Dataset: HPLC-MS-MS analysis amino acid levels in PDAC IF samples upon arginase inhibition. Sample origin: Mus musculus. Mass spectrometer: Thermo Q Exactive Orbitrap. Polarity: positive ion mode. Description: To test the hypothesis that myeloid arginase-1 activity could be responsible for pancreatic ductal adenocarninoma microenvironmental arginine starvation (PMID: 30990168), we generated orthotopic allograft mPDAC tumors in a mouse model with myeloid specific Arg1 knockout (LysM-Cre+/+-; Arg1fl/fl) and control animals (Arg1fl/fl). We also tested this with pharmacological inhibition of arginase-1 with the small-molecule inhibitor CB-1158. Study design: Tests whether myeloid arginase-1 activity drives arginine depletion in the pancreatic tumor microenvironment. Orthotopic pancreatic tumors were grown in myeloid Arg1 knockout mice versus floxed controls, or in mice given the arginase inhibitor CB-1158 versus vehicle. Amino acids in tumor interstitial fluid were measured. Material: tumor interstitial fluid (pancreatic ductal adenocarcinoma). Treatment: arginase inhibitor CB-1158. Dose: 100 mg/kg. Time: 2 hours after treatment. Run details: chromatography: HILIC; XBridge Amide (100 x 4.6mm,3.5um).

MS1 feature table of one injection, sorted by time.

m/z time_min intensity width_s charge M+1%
285.2897 5.23 2.4e5 6 - -
446.3245 5.23 2.2e5 6 - -
431.1772 5.23 1.8e5 10 - -
218.1900 5.23 1.7e5 6 - -
379.2479 5.23 1.7e5 9 - -
414.3565 5.23 1.3e5 6 - -
206.9818 5.23 1.2e5 10 - -
217.0564 5.23 1.0e5 6 - -
268.2034 5.23 9.5e4 6 - -
191.0078 5.23 9.3e4 11 - -
327.2004 5.23 8.7e4 6 - -
316.1752 5.23 5.3e4 6 - -
139.0863 5.23 4.4e4 17 - -
447.1512 5.25 9.0e5 10 1 19
422.3255 5.25 4.6e5 7 1 33
212.1490 5.25 3.9e5 9 - -
371.3263 5.25 3.7e5 6 1 22
374.3262 5.25 3.1e5 6 - -
399.3939 5.25 1.8e5 7 - -
241.1910 5.25 1.7e5 9 - -
393.2090 5.25 1.3e5 6 - -
437.2353 5.25 1.1e5 4 - -
188.0665 5.25 6.6e4 10 - -
391.1879 5.25 4.8e4 13 - -
261.1307 5.27 3.5e5 8 - -
467.2485 5.27 3.1e5 10 1 23
305.1567 5.27 3.0e5 7 - -
467.3000 5.27 2.5e5 8 - -
401.2607 5.27 2.2e5 7 - -
423.2741 5.27 2.1e5 8 - -
349.1825 5.27 1.7e5 7 - -
288.2530 5.27 1.6e5 8 - -
420.3094 5.27 9.1e4 6 - -
185.1647 5.27 7.9e4 8 - -
470.1470 5.27 6.7e4 7 - -
456.4159 5.27 6.5e4 9 - -
163.1326 5.27 6.2e4 14 - -
297.2017 5.27 5.6e4 6 - -
320.2065 5.27 4.5e4 23 - -
411.7260 5.27 3.7e4 6 - -
